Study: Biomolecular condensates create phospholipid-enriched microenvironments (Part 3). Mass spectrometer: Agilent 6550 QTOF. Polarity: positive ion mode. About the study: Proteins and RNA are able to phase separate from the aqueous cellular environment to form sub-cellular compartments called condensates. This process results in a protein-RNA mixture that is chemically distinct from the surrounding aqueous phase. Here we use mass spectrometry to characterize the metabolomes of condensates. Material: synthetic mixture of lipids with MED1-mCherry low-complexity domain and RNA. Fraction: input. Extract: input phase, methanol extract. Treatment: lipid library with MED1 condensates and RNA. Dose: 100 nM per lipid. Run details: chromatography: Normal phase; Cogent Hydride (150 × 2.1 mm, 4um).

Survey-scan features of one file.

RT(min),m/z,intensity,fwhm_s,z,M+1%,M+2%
18.02,443.001,2.7e3,48,-,-,-
18.02,148.983,2.7e3,49,-,-,-
18.02,468.971,2.5e3,41,-,-,-
18.02,285.131,2.4e3,26,-,-,-
18.02,292.195,2.3e3,10,-,-,-
18.02,199.134,2.2e3,7,-,-,-
18.02,267.231,2.2e3,12,-,-,-
18.02,397.341,1.9e3,6,-,-,-
18.04,403.008,2.3e4,71,-,-,-
18.04,477.045,9.1e3,62,-,-,-
18.04,576.973,4.7e3,70,-,-,-
18.04,273.178,3.8e3,17,-,-,-
18.04,434.008,2.8e3,41,-,-,-
18.04,487.303,2.2e3,16,-,-,-
18.05,381.165,2.0e4,89,-,-,-
18.05,369.167,9.0e3,76,-,-,-
18.05,313.064,6.7e3,61,-,-,-
18.05,339.066,6.0e3,118,-,-,-
18.05,254.982,3.9e3,70,-,-,-
18.05,493.040,3.8e3,81,-,-,-
18.05,479.163,3.7e3,66,-,-,-
18.05,280.205,3.1e3,17,-,-,-
18.05,285.108,2.9e3,64,-,-,-
18.05,344.222,2.8e3,12,-,-,-
18.05,298.243,2.7e3,88,-,-,-
18.07,425.289,1.8e4,116,-,-,-
18.07,128.954,1.1e4,66,-,-,-
18.07,300.939,5.1e3,59,-,-,-
18.07,775.060,3.0e3,71,-,-,-
18.07,486.926,2.4e3,17,-,-,-
18.07,415.245,2.2e3,8,-,-,-
18.07,319.187,2.1e3,8,-,-,-
18.07,412.286,1.9e3,8,-,-,-
18.09,395.042,2.0e4,77,-,-,-
18.09,284.993,1.9e4,61,-,-,-
18.09,463.168,5.1e3,54,-,-,-
18.09,283.263,4.4e3,22,-,-,-
18.09,162.941,3.4e3,60,-,-,-
18.09,273.175,3.4e3,5,-,-,-
18.09,353.171,2.8e3,21,-,-,-
18.09,784.029,2.6e3,20,-,-,-
18.09,215.164,2.4e3,21,-,-,-
18.09,435.032,2.3e3,33,-,-,-
18.09,233.190,2.2e3,12,-,-,-
18.09,675.467,2.2e3,7,-,-,-
18.09,385.133,2.1e3,41,-,-,-
18.09,331.023,2.0e3,10,-,-,-
18.09,620.937,1.6e3,7,-,-,-
18.11,338.065,2.6e4,136,-,-,-
18.11,316.161,2.1e4,125,-,-,-
18.11,140.959,1.9e4,88,-,-,-
18.11,62.981,8.9e3,70,-,-,-
18.11,429.186,8.1e3,88,-,-,-
18.11,184.968,7.3e3,86,-,-,-
18.11,140.068,7.0e3,83,-,-,-
18.11,281.137,5.8e3,115,-,-,-
18.11,355.293,4.6e3,69,-,-,-
18.11,202.991,4.1e3,69,-,-,-
18.11,314.239,3.8e3,66,-,-,-
18.11,195.066,3.2e3,98,-,-,-
18.11,266.915,3.0e3,73,-,-,-
18.11,205.046,2.9e3,66,-,-,-
18.11,281.247,2.3e3,15,-,-,-
18.11,191.107,2.1e3,10,-,-,-
18.12,159.001,1.4e4,68,-,-,-
18.12,120.987,1.1e4,74,-,-,-
18.12,251.126,5.5e3,118,-,-,-
18.12,413.191,3.5e3,84,-,-,-
18.12,106.996,3.1e3,62,-,-,-
18.12,398.164,2.9e3,66,-,-,-
18.12,641.051,2.7e3,24,-,-,-
18.12,245.188,2.6e3,15,-,-,-
18.12,183.970,2.0e3,9,-,-,-
18.12,314.902,2.0e3,9,-,-,-
18.12,207.136,1.9e3,7,-,-,-
18.14,289.141,1.0e4,133,-,-,-
18.14,455.063,5.1e3,69,-,-,-
18.14,365.135,5.1e3,89,-,-,-
18.14,243.937,3.0e3,68,-,-,-
18.14,300.224,2.8e3,26,-,-,-
18.14,157.086,2.3e3,10,-,-,-
18.14,372.255,2.1e3,8,-,-,-
18.15,559.048,4.8e3,50,-,-,-
18.15,341.020,4.6e3,56,-,-,-
18.15,65.018,4.3e3,86,-,-,-
18.15,430.189,2.7e3,33,-,-,-
18.15,519.155,2.5e3,40,-,-,-
18.15,261.183,2.4e3,9,-,-,-
18.15,111.090,1.9e3,7,-,-,-
18.17,270.002,2.3e4,59,-,-,-
18.17,761.044,8.1e3,86,-,-,-
18.17,144.985,6.8e3,63,-,-,-
18.17,292.960,5.0e3,47,-,-,-
18.17,309.239,4.5e3,17,-,-,-
18.17,404.923,4.1e3,51,-,-,-
18.17,343.257,4.0e3,57,-,-,-
18.17,249.111,3.5e3,31,-,-,-
18.17,286.208,2.8e3,24,-,-,-
18.17,370.169,2.3e3,10,-,-,-
18.17,309.278,1.9e3,11,-,-,-
18.19,76.997,1.7e4,97,-,-,-
18.19,105.996,1.2e4,77,-,-,-
18.19,240.919,8.3e3,76,-,-,-
18.19,300.885,6.8e3,83,-,-,-
18.19,304.965,5.7e3,58,-,-,-
18.19,361.047,3.6e3,64,-,-,-
18.19,306.261,2.1e3,13,-,-,-
18.20,373.060,4.3e4,105,-,-,-
18.20,187.999,1.8e4,71,-,-,-
18.20,397.160,1.2e4,77,-,-,-
18.20,327.253,1.0e4,128,-,-,-
18.20,167.079,5.4e3,115,-,-,-
18.20,339.227,3.5e3,18,-,-,-
18.20,292.920,3.4e3,76,-,-,-
18.20,257.114,3.2e3,70,-,-,-
18.20,357.309,2.1e3,16,-,-,-
18.22,345.168,1.1e4,129,-,-,-
18.22,306.176,2.6e3,22,-,-,-
18.22,451.168,2.6e3,49,-,-,-
18.22,275.235,2.5e3,12,-,-,-
18.22,232.154,2.1e3,6,-,-,-
18.22,115.039,2.0e3,7,-,-,-
18.22,179.107,1.9e3,12,-,-,-
18.24,308.154,6.9e3,107,-,-,-
18.24,283.263,5.4e3,10,-,-,-
18.24,426.292,4.9e3,116,-,-,-
18.24,222.962,4.6e3,68,-,-,-
18.24,290.146,3.1e3,27,-,-,-
18.24,270.212,2.9e3,103,-,-,-
18.24,245.078,2.7e3,51,-,-,-
18.24,360.906,2.5e3,27,-,-,-
18.24,289.214,2.4e3,6,-,-,-
18.24,211.170,2.3e3,16,-,-,-
18.25,233.079,8.4e3,108,-,-,-
18.25,335.128,6.9e3,99,-,-,-
18.25,226.188,3.0e3,43,-,-,-
18.25,363.284,2.3e3,9,-,-,-
18.25,245.185,2.1e3,8,-,-,-
18.25,266.181,2.0e3,15,-,-,-
18.25,355.324,2.0e3,9,-,-,-
18.27,218.937,2.6e4,98,-,-,-
18.27,313.236,1.5e4,145,-,-,-
18.27,305.172,7.8e3,113,-,-,-
18.27,375.215,4.3e3,108,-,-,-
18.27,204.121,3.3e3,28,-,-,-
18.27,469.078,3.3e3,59,-,-,-
18.27,239.199,2.4e3,18,-,-,-
18.29,332.185,1.2e4,143,-,-,-
18.29,244.934,1.1e4,111,-,-,-
18.29,365.193,3.2e3,88,-,-,-
18.29,341.241,3.1e3,21,-,-,-
18.29,382.887,3.1e3,76,-,-,-
18.29,336.078,2.8e3,70,-,-,-
18.29,264.242,2.8e3,69,-,-,-
18.29,175.111,1.9e3,10,-,-,-
18.30,291.230,6.4e3,113,-,-,-
18.30,219.936,3.5e3,80,-,-,-
18.30,259.165,3.3e3,57,-,-,-
18.32,374.063,6.7e3,84,-,-,-
18.32,88.978,6.1e3,93,-,-,-
18.32,393.297,4.5e3,108,-,-,-
18.32,343.291,2.8e3,15,-,-,-
18.32,344.227,2.6e3,17,-,-,-
18.32,554.991,2.5e3,55,-,-,-
18.32,281.248,2.2e3,5,-,-,-
18.34,352.081,1.1e4,133,-,-,-
18.34,711.408,3.9e3,105,-,-,-
18.34,182.079,2.5e3,32,-,-,-
18.34,254.934,2.4e3,10,-,-,-
18.35,231.061,1.8e4,101,-,-,-
18.35,365.094,1.5e4,143,-,-,-
18.35,198.984,3.2e3,69,-,-,-
18.35,280.205,2.7e3,15,-,-,-
18.35,278.264,2.6e3,10,-,-,-
18.37,301.142,3.7e4,128,-,-,-
18.37,731.096,4.8e3,97,-,-,-
18.37,263.163,4.5e3,72,-,-,-
18.37,261.145,4.4e3,112,-,-,-
18.37,313.274,3.3e3,6,-,-,-
18.37,361.162,3.0e3,72,-,-,-
18.37,331.026,2.3e3,10,-,-,-
18.37,253.245,2.0e3,7,-,-,-
18.39,297.240,1.1e4,138,-,-,-
18.39,687.132,6.0e3,121,-,-,-
18.39,313.145,4.1e3,76,-,-,-
18.39,319.225,4.0e3,111,-,-,-
18.39,308.279,3.1e3,53,-,-,-
18.40,217.105,4.9e3,27,-,-,-
18.40,287.233,3.6e3,22,-,-,-
18.40,232.064,2.0e3,11,-,-,-
18.40,102.091,1.9e3,12,-,-,-
18.42,81.031,1.5e4,115,-,-,-
18.42,299.224,8.3e3,102,-,-,-
18.42,305.246,4.2e3,52,-,-,-
18.42,220.934,3.1e3,54,-,-,-
18.42,353.083,2.7e3,26,-,-,-
18.42,275.258,2.6e3,7,-,-,-
18.42,370.170,2.3e3,10,-,-,-
18.43,232.952,7.8e3,88,-,-,-
18.43,122.096,7.3e3,138,-,-,-
18.43,154.974,6.6e3,87,-,-,-
18.43,346.171,3.1e3,68,-,-,-
18.43,366.097,2.9e3,45,-,-,-
18.45,248.134,1.9e4,127,-,-,-
18.45,141.065,3.6e3,92,-,-,-
18.45,289.175,3.5e3,75,-,-,-
18.45,636.941,2.9e3,53,-,-,-
18.45,357.238,2.1e3,6,-,-,-
18.47,291.157,2.2e4,118,1,22,-
18.47,279.201,1.4e4,315,-,-,-
18.47,285.206,1.3e4,164,-,-,-
18.47,289.106,4.0e3,88,-,-,-
18.47,321.204,3.7e3,100,-,-,-
18.47,319.152,2.8e3,16,-,-,-
18.47,127.077,2.7e3,9,-,-,-
18.47,231.134,2.3e3,11,-,-,-
18.47,377.304,2.1e3,21,-,-,-
18.47,297.132,1.9e3,17,-,-,-
18.48,261.111,1.0e4,131,-,-,-
18.48,281.173,8.0e3,132,-,-,-
18.48,318.916,3.7e3,38,-,-,-
18.48,319.261,3.0e3,41,-,-,-
18.48,292.275,2.0e3,13,-,-,-
18.50,349.191,1.0e4,141,-,-,-
18.50,680.421,5.9e3,107,-,-,-
18.50,709.114,5.6e3,118,-,-,-
18.50,215.165,2.9e3,14,-,-,-
18.50,185.117,2.3e3,33,-,-,-
18.50,401.210,2.3e3,9,-,-,-
18.50,289.214,2.1e3,9,-,-,-
18.52,249.145,6.1e3,111,-,-,-
18.52,287.197,3.8e3,96,-,-,-
18.52,328.254,3.2e3,65,-,-,-
18.52,111.090,2.3e3,17,-,-,-
18.52,382.243,2.1e3,4,-,-,-
18.54,280.200,2.6e3,11,-,-,-
18.54,323.154,2.5e3,15,-,-,-
18.55,348.187,5.3e4,144,-,-,-
18.55,181.085,3.0e3,59,-,-,-
18.57,199.175,7.3e3,47,-,-,-
18.57,258.949,6.5e3,85,-,-,-
18.57,321.240,5.7e3,92,-,-,-
18.57,251.162,5.6e3,112,-,-,-
18.57,341.271,4.5e3,63,-,-,-
18.57,305.208,3.4e3,108,-,-,-
18.57,349.233,3.2e3,87,-,-,-
18.57,290.146,2.4e3,16,-,-,-
18.57,658.964,2.2e3,9,-,-,-
18.58,300.166,1.9e4,126,-,-,-
18.58,679.418,1.3e4,111,-,-,-
18.58,302.147,7.7e3,113,-,-,-
18.58,255.194,5.5e3,118,-,-,-
18.58,273.218,4.2e3,61,-,-,-
18.58,323.257,3.2e3,26,-,-,-
18.58,420.245,2.2e3,12,-,-,-
18.58,360.906,2.2e3,10,-,-,-
18.58,207.137,2.2e3,15,-,-,-
18.60,322.915,6.8e3,104,-,-,-
18.60,265.142,5.2e3,110,-,-,-
18.60,211.095,5.0e3,74,-,-,-
18.60,696.101,4.4e3,116,-,-,-
18.60,109.101,3.9e3,31,-,-,-
18.60,197.079,3.4e3,62,-,-,-
18.60,257.115,2.9e3,30,-,-,-
18.60,397.341,2.3e3,24,-,-,-
18.60,294.951,2.1e3,13,-,-,-
18.60,231.135,2.0e3,12,-,-,-
18.62,195.102,6.4e3,126,-,-,-
18.62,281.209,4.2e3,97,-,-,-
18.62,474.268,3.3e3,101,-,-,-
18.62,219.105,2.9e3,16,-,-,-
18.62,301.250,2.3e3,15,-,-,-
18.63,363.178,1.4e4,136,-,-,-
18.63,278.903,9.5e3,109,-,-,-
18.63,217.082,3.6e3,112,-,-,-
18.63,339.248,2.4e3,16,-,-,-
18.63,355.322,2.2e3,7,-,-,-
18.63,308.189,2.1e3,15,-,-,-
18.63,270.142,1.9e3,10,-,-,-
18.65,275.126,4.4e3,106,-,-,-
18.65,345.238,2.8e3,44,-,-,-
18.65,327.290,2.6e3,11,-,-,-
18.65,298.205,2.3e3,24,-,-,-
18.65,300.254,2.2e3,7,-,-,-
18.65,385.341,2.0e3,12,-,-,-
18.67,106.086,2.3e4,35,-,-,-
18.67,253.216,2.9e3,107,-,-,-
18.67,245.079,2.5e3,18,-,-,-
18.67,111.090,2.5e3,6,-,-,-
18.67,241.143,2.5e3,6,-,-,-
18.67,305.284,1.8e3,6,-,-,-
18.68,317.172,2.4e4,84,1,24,-
18.68,419.241,7.2e3,101,-,-,-
18.68,273.219,4.9e3,38,-,-,-
18.68,367.257,4.0e3,29,-,-,-
18.68,363.251,3.4e3,106,-,-,-
18.68,748.483,3.0e3,29,-,-,-
18.68,260.161,3.0e3,6,-,-,-
18.68,252.162,2.2e3,7,-,-,-
18.70,243.195,3.2e3,41,-,-,-
18.70,267.230,3.1e3,36,-,-,-
18.70,107.049,2.7e3,8,-,-,-
18.70,199.134,2.7e3,16,-,-,-
18.70,319.185,2.7e3,20,-,-,-
18.70,250.223,2.5e3,14,-,-,-
18.70,181.122,2.4e3,13,-,-,-
18.70,314.270,2.4e3,16,-,-,-
18.70,306.175,2.3e3,6,-,-,-
18.70,157.086,2.2e3,7,-,-,-
18.72,401.214,3.0e3,16,-,-,-
18.72,266.181,2.9e3,19,-,-,-
18.72,273.109,2.5e3,11,-,-,-
18.72,102.091,2.4e3,12,-,-,-
18.72,451.318,2.2e3,17,-,-,-
18.73,331.188,1.5e4,97,-,-,-
18.73,307.300,7.6e3,64,-,-,-
18.73,357.128,5.4e3,61,-,-,-
18.73,349.271,3.9e3,103,-,-,-
18.73,253.107,3.7e3,44,-,-,-
18.73,230.176,2.6e3,31,-,-,-
18.73,354.284,2.5e3,25,-,-,-
18.73,292.231,2.4e3,7,-,-,-
18.75,269.209,1.2e4,89,-,-,-
18.75,176.139,9.3e3,149,-,-,-
18.75,289.244,4.0e3,10,-,-,-
18.75,386.259,3.6e3,55,-,-,-
18.75,341.241,3.0e3,16,-,-,-
18.75,260.185,3.0e3,7,-,-,-
18.75,397.268,2.8e3,21,-,-,-
18.75,1009.171,2.4e3,12,-,-,-
18.75,300.224,2.3e3,8,-,-,-
18.77,747.479,5.1e3,44,-,-,-
18.77,323.218,4.1e3,113,-,-,-
18.77,357.203,3.3e3,109,-,-,-
18.77,364.182,3.2e3,85,-,-,-
18.77,357.239,2.6e3,6,-,-,-
18.78,205.086,8.0e3,92,-,-,-
18.78,264.196,4.3e3,112,-,-,-
18.78,265.214,3.9e3,102,-,-,-
18.78,259.166,3.2e3,18,-,-,-
18.78,201.112,3.2e3,48,-,-,-
18.78,385.133,3.1e3,38,-,-,-
18.78,278.265,3.1e3,28,-,-,-
18.78,361.162,2.7e3,11,-,-,-
18.78,148.999,2.4e3,13,-,-,-
18.78,357.306,2.3e3,7,-,-,-
18.80,277.143,1.9e4,120,-,-,-
18.80,359.184,5.3e3,25,-,-,-
18.80,229.179,3.5e3,111,-,-,-
18.80,217.105,3.4e3,21,-,-,-
18.80,185.117,3.2e3,29,-,-,-
18.80,207.174,2.8e3,54,-,-,-
18.80,413.336,2.7e3,41,-,-,-
18.80,218.140,2.6e3,23,-,-,-
18.82,239.126,6.4e3,135,-,-,-
18.82,313.196,6.3e3,24,-,-,-
18.82,279.268,5.4e3,64,-,-,-
18.82,155.107,3.5e3,39,-,-,-
18.82,295.262,3.1e3,26,-,-,-
18.82,285.133,2.8e3,30,-,-,-
18.82,129.065,2.8e3,32,-,-,-
18.82,675.467,2.5e3,39,-,-,-
18.83,223.095,9.9e3,91,-,-,-
18.83,265.105,5.7e3,43,-,-,-
18.83,241.179,4.5e3,118,-,-,-
18.83,204.121,4.1e3,36,-,-,-
18.83,263.126,3.7e3,86,-,-,-
18.83,391.210,3.4e3,106,-,-,-
18.83,317.941,3.3e3,24,-,-,-
18.83,344.222,3.1e3,25,-,-,-
18.83,363.287,2.8e3,33,-,-,-
18.83,210.156,2.7e3,26,-,-,-
18.83,537.024,2.5e3,13,-,-,-
18.85,335.181,1.2e4,99,-,-,-
18.85,209.079,1.2e4,142,1,18,-
18.85,349.305,3.9e3,45,-,-,-
18.85,88.075,3.4e3,27,-,-,-
18.85,211.170,3.3e3,20,-,-,-
18.85,271.197,3.3e3,13,-,-,-
18.85,264.243,3.1e3,33,-,-,-
18.85,239.089,3.0e3,79,-,-,-
18.85,373.260,3.0e3,13,-,-,-
18.85,303.229,3.0e3,79,-,-,-
18.85,203.143,2.9e3,61,-,-,-
18.85,261.221,2.7e3,15,-,-,-
18.85,123.081,2.6e3,18,-,-,-
18.85,131.081,2.5e3,10,-,-,-
18.85,115.039,2.5e3,19,-,-,-
18.87,296.210,5.9e3,77,-,-,-
18.87,278.146,4.9e3,48,-,-,-
18.87,185.156,4.5e3,81,-,-,-
18.87,194.118,4.3e3,43,-,-,-
18.87,391.284,4.2e3,116,-,-,-
18.87,371.319,3.9e3,11,-,-,-
18.87,354.239,3.6e3,66,-,-,-
18.87,399.318,2.8e3,59,-,-,-
18.87,357.311,2.7e3,25,-,-,-
18.87,401.208,2.7e3,6,-,-,-
18.87,217.120,2.6e3,20,-,-,-
18.88,137.060,4.5e3,30,-,-,-
